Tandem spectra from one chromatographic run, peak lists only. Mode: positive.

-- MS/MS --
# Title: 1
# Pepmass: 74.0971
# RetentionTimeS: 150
Peak m/z,relative abundance %
56.0502,56
57.0342,21
57.0706,4
71.2243,2
74.0970,100

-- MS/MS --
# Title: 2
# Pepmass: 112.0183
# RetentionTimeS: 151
Peak m/z,relative abundance %
56.9655,38
61.0403,16
68.0080,22
70.9424,17
77.0133,70
86.0185,21
88.0047,4
88.9528,5
89.0023,100
98.0076,57

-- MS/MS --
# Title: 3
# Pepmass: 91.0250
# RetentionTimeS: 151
Peak m/z,relative abundance %
56.9655,100
79.0183,13
88.0235,5

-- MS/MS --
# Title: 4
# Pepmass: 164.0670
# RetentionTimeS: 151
Peak m/z,relative abundance %
82.0143,16
84.9600,14
100.0247,100
116.9664,12
117.9660,20
118.0352,25
139.9823,10
140.9820,31
141.0248,70
164.0700,9

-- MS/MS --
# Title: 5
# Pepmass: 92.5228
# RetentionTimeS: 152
Peak m/z,relative abundance %
60.9583,100
81.0149,18
90.0201,9

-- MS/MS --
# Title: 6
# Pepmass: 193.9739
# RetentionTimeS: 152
Peak m/z,relative abundance %
58.0658,25
107.0494,19
135.0440,100

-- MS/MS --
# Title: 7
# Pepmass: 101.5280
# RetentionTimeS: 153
Peak m/z,relative abundance %
56.9655,100
70.0131,18
79.0183,57
88.0235,17

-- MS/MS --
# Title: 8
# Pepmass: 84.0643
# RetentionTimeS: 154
Peak m/z,relative abundance %
56.0502,100
60.9583,10
72.0284,4

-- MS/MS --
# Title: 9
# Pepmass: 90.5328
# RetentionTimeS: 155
Peak m/z,relative abundance %
56.9655,100
70.0132,4
79.0183,13
88.0236,6

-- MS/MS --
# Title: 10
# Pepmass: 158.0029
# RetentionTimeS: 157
Peak m/z,relative abundance %
56.9655,4
78.9975,23
97.0079,71
106.9921,59
125.0025,100
130.0078,5
148.0182,5

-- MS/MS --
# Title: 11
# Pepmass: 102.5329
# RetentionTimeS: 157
Peak m/z,relative abundance %
56.9655,100
70.0131,11
79.0183,42
88.0235,19

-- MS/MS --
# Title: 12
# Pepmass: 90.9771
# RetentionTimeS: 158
Peak m/z,relative abundance %
56.9655,100
79.0182,19
88.0236,8

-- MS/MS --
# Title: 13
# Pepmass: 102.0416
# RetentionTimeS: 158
Peak m/z,relative abundance %
56.9655,100
70.0131,13
79.0183,47
88.0235,24

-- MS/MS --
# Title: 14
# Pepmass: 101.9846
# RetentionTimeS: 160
Peak m/z,relative abundance %
56.9655,100
70.0131,15
79.0183,50
88.0235,25

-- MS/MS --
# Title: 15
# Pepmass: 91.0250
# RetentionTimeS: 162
Peak m/z,relative abundance %
56.9655,100
79.0182,12

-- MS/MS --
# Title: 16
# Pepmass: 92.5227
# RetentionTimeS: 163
Peak m/z,relative abundance %
60.9583,100
81.0148,14

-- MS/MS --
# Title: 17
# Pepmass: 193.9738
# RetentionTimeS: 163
Peak m/z,relative abundance %
58.0658,25
107.0493,19
135.0440,100

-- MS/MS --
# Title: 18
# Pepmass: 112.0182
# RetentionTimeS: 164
Peak m/z,relative abundance %
56.9655,44
61.0403,12
68.0080,30
70.9424,11
77.0133,73
84.0810,5
86.0184,23
88.0047,5
89.0023,100
98.0076,65

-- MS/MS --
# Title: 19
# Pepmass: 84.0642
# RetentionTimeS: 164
Peak m/z,relative abundance %
56.0502,100
60.9583,10
72.0285,8

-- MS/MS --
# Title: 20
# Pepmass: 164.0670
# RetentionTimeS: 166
Peak m/z,relative abundance %
81.9454,10
82.0142,20
100.0246,100
117.9665,19
118.0351,28
123.0403,9
139.9819,10
140.9817,30
141.0247,73
164.0699,12

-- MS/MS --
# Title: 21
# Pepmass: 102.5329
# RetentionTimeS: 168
Peak m/z,relative abundance %
56.9655,100
70.0132,13
79.0184,45
88.0235,20

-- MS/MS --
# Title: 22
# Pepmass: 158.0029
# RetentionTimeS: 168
Peak m/z,relative abundance %
78.9975,22
97.0079,64
106.9921,59
125.0025,100
130.0081,6
148.0183,7

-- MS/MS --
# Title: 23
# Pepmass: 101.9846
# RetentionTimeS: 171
Peak m/z,relative abundance %
56.9655,100
70.0131,15
79.0183,52
88.0235,30

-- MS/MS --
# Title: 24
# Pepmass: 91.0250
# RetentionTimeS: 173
Peak m/z,relative abundance %
56.9655,100
77.0135,4
79.0183,11

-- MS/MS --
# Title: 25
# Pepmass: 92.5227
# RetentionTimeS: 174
Peak m/z,relative abundance %
60.9583,100
67.0436,4
81.0148,25
90.0200,6

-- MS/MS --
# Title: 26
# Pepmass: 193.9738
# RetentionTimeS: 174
Peak m/z,relative abundance %
58.0658,28
107.0493,20
135.0440,100

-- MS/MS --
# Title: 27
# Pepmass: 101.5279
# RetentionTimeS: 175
Peak m/z,relative abundance %
56.9655,100
70.0131,18
79.0183,55
88.0235,16

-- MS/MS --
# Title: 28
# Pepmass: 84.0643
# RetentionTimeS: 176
Peak m/z,relative abundance %
56.0502,100
60.9583,7

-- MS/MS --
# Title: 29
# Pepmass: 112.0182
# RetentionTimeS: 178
Peak m/z,relative abundance %
56.9655,52
61.0403,24
68.0080,30
70.0657,7
70.9423,6
77.0133,76
86.0186,26
89.0023,100
98.0075,61
107.0126,5

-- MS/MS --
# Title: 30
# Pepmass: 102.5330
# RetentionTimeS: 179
Peak m/z,relative abundance %
56.9655,100
70.0132,11
79.0184,45
88.0236,21

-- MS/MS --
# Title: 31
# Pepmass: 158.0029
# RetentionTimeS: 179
Peak m/z,relative abundance %
56.9655,4
78.9975,24
97.0079,67
106.9922,56
125.0025,100
130.0079,5
148.0185,6

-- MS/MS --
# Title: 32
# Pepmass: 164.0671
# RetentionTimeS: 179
Peak m/z,relative abundance %
81.9454,5
82.0141,15
100.0246,100
116.9663,8
117.9662,9
118.0349,27
123.0403,11
139.9817,11
140.9824,20
141.0247,58

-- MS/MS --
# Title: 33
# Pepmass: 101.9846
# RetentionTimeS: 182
Peak m/z,relative abundance %
56.9655,100
70.0131,14
79.0183,53
88.0235,25

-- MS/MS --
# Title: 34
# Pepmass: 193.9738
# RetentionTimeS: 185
Peak m/z,relative abundance %
58.0658,27
107.0494,19
135.0440,100

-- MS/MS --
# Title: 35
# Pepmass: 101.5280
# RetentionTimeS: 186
Peak m/z,relative abundance %
56.9655,100
70.0131,19
79.0183,55
88.0235,16

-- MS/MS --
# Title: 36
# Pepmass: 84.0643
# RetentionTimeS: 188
Peak m/z,relative abundance %
56.0502,100

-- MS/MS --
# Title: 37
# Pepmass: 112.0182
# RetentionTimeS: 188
Peak m/z,relative abundance %
56.9655,58
61.0403,26
68.0081,30
70.9423,8
77.0133,100
84.0447,5
86.0184,42
88.0046,5
89.0023,98
98.0075,77

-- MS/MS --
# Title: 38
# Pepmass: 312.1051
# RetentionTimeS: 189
Peak m/z,relative abundance %
84.9600,2
232.9379,4
242.9214,2
250.9482,3
260.9324,10
270.9169,4
278.9434,2
288.9272,18
306.9384,2
312.1047,100

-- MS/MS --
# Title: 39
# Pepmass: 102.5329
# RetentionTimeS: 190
Peak m/z,relative abundance %
56.9655,100
70.0131,10
79.0184,43
88.0235,23

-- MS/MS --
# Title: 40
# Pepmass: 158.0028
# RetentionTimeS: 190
Peak m/z,relative abundance %
56.9654,5
78.9975,25
97.0079,67
106.9921,55
125.0025,100
130.0080,7
148.0184,7

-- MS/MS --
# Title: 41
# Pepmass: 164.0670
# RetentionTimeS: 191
Peak m/z,relative abundance %
82.0141,19
84.9602,8
100.0246,100
117.9662,10
118.0349,27
118.0650,8
123.0405,12
139.9818,10
140.9818,20
141.0247,51

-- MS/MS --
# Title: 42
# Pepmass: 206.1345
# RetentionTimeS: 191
Peak m/z,relative abundance %
56.9654,15
84.9602,9
88.0219,5
116.0528,17
141.9772,5
179.1234,50
182.9552,19
194.9441,4
200.9658,15
206.1347,100

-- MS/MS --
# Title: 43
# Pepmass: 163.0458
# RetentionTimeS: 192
Peak m/z,relative abundance %
80.9455,35
84.9600,14
98.9559,12
105.0339,5
116.9663,63
122.0190,7
138.0340,7
139.9820,99
140.0297,100
163.0458,52

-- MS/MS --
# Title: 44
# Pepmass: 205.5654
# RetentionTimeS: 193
Peak m/z,relative abundance %
56.9655,16
70.9811,5
144.0307,8
152.0018,12
170.0124,22
178.1201,100
179.1241,6
180.0419,5
182.9558,4

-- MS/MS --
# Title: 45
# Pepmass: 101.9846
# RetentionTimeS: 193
Peak m/z,relative abundance %
56.9655,100
70.0131,13
79.0183,56
88.0235,26

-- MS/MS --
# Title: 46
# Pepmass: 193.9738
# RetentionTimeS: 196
Peak m/z,relative abundance %
58.0658,25
107.0494,17
135.0440,100

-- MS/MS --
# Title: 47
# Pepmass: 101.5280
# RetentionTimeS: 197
Peak m/z,relative abundance %
56.9655,100
70.0131,18
79.0183,54
88.0235,16

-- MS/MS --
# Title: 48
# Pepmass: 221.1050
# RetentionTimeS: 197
Peak m/z,relative abundance %
90.9770,36
156.9742,13
174.9848,100
179.9900,9
198.0009,43

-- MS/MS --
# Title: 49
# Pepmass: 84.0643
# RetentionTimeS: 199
Peak m/z,relative abundance %
56.0502,100
57.0705,16
60.9583,4
67.0547,7

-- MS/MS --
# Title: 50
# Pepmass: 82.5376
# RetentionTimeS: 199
Peak m/z,relative abundance %
55.0549,100
56.0501,4
56.9654,31
58.9614,4
62.0242,4
67.0422,5
71.0297,51
80.0349,16

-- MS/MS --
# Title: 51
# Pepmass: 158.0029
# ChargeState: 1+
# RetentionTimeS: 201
Peak m/z,relative abundance %
56.9654,5
78.9975,24
97.0079,71
106.9921,61
120.0238,4
125.0025,100
130.0080,8
148.0183,8

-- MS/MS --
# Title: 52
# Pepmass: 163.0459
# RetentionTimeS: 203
Peak m/z,relative abundance %
80.9455,34
84.9601,12
98.9559,8
105.0340,5
116.9663,52
122.0190,8
138.0339,8
139.9820,84
140.0297,100
163.0458,52

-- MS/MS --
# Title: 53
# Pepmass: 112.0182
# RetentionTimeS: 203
Peak m/z,relative abundance %
56.9655,53
59.0030,5
61.0403,21
68.0080,27
70.9423,6
77.0133,88
84.0809,5
86.0185,25
89.0023,100
98.0076,68

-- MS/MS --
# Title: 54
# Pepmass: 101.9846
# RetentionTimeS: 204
Peak m/z,relative abundance %
56.9655,100
70.0131,15
79.0184,54
88.0236,28

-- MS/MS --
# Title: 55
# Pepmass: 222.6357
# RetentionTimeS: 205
Peak m/z,relative abundance %
72.0813,25
158.9697,6
174.9848,4
176.9805,100
181.9858,8
194.9911,13
199.9964,67

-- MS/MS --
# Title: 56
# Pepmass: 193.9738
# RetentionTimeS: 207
Peak m/z,relative abundance %
56.9654,6
58.0658,26
107.0493,19
135.0439,100

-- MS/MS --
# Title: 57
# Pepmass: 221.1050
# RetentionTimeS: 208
Peak m/z,relative abundance %
90.9770,38
156.9740,12
174.9847,100
175.0268,6
179.9900,7
198.0008,42

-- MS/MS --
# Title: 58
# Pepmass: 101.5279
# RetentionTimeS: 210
Peak m/z,relative abundance %
56.9654,100
70.0131,19
79.0183,57
88.0235,17

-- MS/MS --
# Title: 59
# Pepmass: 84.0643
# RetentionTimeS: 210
Peak m/z,relative abundance %
56.0502,100
57.0706,40

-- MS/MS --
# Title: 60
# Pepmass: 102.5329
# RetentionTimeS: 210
Peak m/z,relative abundance %
56.9655,100
70.0131,14
79.0183,45
88.0235,25

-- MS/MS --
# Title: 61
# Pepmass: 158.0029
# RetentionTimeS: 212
Peak m/z,relative abundance %
56.9655,5
78.9975,22
97.0079,69
106.9921,58
125.0025,100
130.0080,9
148.0183,8

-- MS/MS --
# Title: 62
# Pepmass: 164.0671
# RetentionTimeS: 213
Peak m/z,relative abundance %
56.9655,7
82.0142,20
100.0246,100
118.0350,26
119.0491,6
123.0399,13
128.0811,6
140.0293,7
140.9822,13
141.0246,45

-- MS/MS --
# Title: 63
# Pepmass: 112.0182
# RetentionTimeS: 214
Peak m/z,relative abundance %
56.9655,57
61.0402,20
68.0080,40
70.9424,7
77.0134,100
84.0810,6
86.0185,24
88.0046,5
89.0024,89
98.0077,51

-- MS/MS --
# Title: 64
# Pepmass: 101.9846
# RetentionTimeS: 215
Peak m/z,relative abundance %
56.9655,100
70.0131,14
79.0184,49
88.0235,25

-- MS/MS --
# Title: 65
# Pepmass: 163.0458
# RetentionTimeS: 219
Peak m/z,relative abundance %
80.9455,19
84.9601,9
98.9557,8
116.9663,36
122.0190,7
138.0342,10
139.9820,64
140.0296,100
163.0456,55

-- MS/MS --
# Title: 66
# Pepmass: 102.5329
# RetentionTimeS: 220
Peak m/z,relative abundance %
56.9655,100
70.0130,9
79.0183,42
88.0235,28

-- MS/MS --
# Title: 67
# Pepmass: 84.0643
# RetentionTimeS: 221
Peak m/z,relative abundance %
56.0502,100

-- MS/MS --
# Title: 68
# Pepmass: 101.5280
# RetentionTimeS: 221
Peak m/z,relative abundance %
56.9654,100
70.0131,18
79.0183,55
88.0235,16

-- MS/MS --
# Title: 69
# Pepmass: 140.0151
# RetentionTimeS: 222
Peak m/z,relative abundance %
56.9655,26
74.0969,100
80.9453,5
114.0889,9
116.9654,19
116.9724,6

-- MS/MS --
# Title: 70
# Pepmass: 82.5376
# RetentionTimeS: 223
Peak m/z,relative abundance %
55.0550,46
56.9653,100
58.9616,10
67.9948,10
71.0296,69
80.0347,15

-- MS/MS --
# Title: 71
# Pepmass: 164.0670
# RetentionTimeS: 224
Peak m/z,relative abundance %
82.0140,15
100.0246,100
117.9660,6
118.0349,22
123.0399,11
140.0296,7
140.9823,9
141.0246,40

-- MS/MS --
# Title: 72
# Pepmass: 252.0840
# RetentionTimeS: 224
Peak m/z,relative abundance %
56.9654,4
84.9601,37
194.9281,5
203.9342,26
212.9390,25
217.9309,30
226.9366,27
228.9128,4
229.0735,13
252.0838,100

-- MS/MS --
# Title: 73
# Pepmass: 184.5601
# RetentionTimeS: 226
Peak m/z,relative abundance %
84.9601,100
102.9705,17
116.9720,4
120.9807,4
125.9862,8
143.9967,15
162.0071,9

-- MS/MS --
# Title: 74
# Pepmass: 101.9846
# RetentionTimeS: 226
Peak m/z,relative abundance %
56.9655,100
70.0131,15
79.0183,47
88.0235,26

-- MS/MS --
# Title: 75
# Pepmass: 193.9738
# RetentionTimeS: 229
Peak m/z,relative abundance %
58.0658,24
107.0493,17
135.0439,100

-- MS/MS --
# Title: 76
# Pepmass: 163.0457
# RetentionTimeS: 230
Peak m/z,relative abundance %
80.9455,19
84.9600,6
98.9558,6
105.0336,4
116.9662,30
122.0192,7
138.0338,8
139.9819,47
140.0296,100
163.0456,52

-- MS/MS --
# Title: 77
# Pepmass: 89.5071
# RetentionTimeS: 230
Peak m/z,relative abundance %
61.0290,32
70.0657,12
72.0448,9
72.0813,100

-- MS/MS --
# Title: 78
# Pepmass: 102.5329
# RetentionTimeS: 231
Peak m/z,relative abundance %
56.9655,100
70.0131,9
79.0184,44
88.0235,23

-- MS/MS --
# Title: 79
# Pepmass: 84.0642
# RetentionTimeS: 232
Peak m/z,relative abundance %
56.0502,100

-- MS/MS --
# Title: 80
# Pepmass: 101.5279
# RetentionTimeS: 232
Peak m/z,relative abundance %
56.9654,100
70.0131,18
79.0183,55
88.0235,17

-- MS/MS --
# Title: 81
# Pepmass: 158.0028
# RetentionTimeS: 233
Peak m/z,relative abundance %
56.9654,5
78.9975,20
97.0079,64
106.9921,60
120.0236,7
125.0024,100
130.0079,10
148.0182,11

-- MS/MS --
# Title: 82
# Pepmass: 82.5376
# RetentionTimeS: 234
Peak m/z,relative abundance %
55.0549,31
56.9655,100
67.0420,11
71.0297,71

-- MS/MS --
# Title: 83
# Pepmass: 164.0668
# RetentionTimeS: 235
Peak m/z,relative abundance %
82.0143,14
100.0246,100
117.9663,7
118.0349,22
123.0404,14
140.9816,12
141.0247,40

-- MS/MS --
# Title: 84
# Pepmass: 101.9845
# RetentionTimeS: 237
Peak m/z,relative abundance %
56.9655,100
70.0131,15
79.0183,56
88.0235,23

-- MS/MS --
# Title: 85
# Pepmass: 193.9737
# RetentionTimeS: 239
Peak m/z,relative abundance %
58.0658,27
107.0493,19
135.0439,100

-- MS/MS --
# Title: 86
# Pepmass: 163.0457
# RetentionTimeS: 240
Peak m/z,relative abundance %
80.9454,14
84.9600,6
116.9662,24
122.0192,8
138.0340,7
139.9820,43
140.0296,100
163.0456,45

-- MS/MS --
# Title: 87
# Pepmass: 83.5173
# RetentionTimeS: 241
Peak m/z,relative abundance %
52.2632,14
56.0501,100
56.9472,15
58.8448,13
72.1828,22

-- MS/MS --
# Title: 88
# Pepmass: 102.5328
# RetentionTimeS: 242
Peak m/z,relative abundance %
56.9655,100
70.0130,11
79.0183,37
88.0235,19

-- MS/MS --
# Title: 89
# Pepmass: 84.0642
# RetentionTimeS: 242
Peak m/z,relative abundance %
56.0502,100

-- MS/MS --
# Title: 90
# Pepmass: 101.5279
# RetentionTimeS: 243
Peak m/z,relative abundance %
56.9654,100
70.0131,18
79.0183,52
88.0235,15

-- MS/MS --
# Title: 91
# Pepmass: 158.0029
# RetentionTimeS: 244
Peak m/z,relative abundance %
56.9655,5
78.9975,20
97.0079,68
106.9921,53
120.0236,5
125.0024,100
130.0078,11
148.0181,10

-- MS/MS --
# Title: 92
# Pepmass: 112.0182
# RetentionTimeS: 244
Peak m/z,relative abundance %
56.9655,40
59.0029,5
61.0402,18
68.0079,38
70.9425,9
77.0132,100
84.0812,10
86.0184,27
89.0022,56
98.0075,51

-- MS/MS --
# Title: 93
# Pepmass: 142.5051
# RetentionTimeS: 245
Peak m/z,relative abundance %
60.9583,15
60.9872,5
72.9376,4
78.9974,16
97.0079,33
102.0132,14
113.9638,12
120.0236,100

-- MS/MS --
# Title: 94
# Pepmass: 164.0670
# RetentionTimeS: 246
Peak m/z,relative abundance %
82.0142,20
100.0246,100
102.0914,6
118.0349,23
123.0404,16
140.0297,6
140.9821,11
141.0247,44

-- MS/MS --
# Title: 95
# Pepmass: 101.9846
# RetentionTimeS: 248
Peak m/z,relative abundance %
56.9655,100
70.0131,12
79.0183,49
88.0235,26

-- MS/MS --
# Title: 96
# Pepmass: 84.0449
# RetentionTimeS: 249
Peak m/z,relative abundance %
56.0502,20
84.0448,100

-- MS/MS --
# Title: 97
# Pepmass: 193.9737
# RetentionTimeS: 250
Peak m/z,relative abundance %
58.0658,24
107.0493,18
135.0440,100

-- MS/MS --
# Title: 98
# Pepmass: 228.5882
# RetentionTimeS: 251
Peak m/z,relative abundance %
56.9655,29
107.0493,14
131.0015,10
135.0804,40
165.0565,10
171.0565,32
180.0617,37
199.0693,11
208.0748,100
217.0803,12

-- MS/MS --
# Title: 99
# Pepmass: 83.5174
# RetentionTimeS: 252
Peak m/z,relative abundance %
52.8853,25
56.0502,100
63.1323,24
69.9484,21
71.2183,40
71.2216,22

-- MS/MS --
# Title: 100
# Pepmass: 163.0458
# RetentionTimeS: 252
Peak m/z,relative abundance %
80.9455,12
84.9602,5
98.9557,5
116.9662,20
122.0191,9
138.0340,8
139.9820,37
140.0297,100
145.0647,4
163.0457,51

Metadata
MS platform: Q Exactive Plus
State: OK
Extract: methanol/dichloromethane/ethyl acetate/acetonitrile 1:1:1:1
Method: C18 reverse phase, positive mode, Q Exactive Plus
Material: backyard soil
Setting: city: McLoud
Dataset: Universtiy of Oklahoma USA soils 2019
Keywords: soil, citizen science
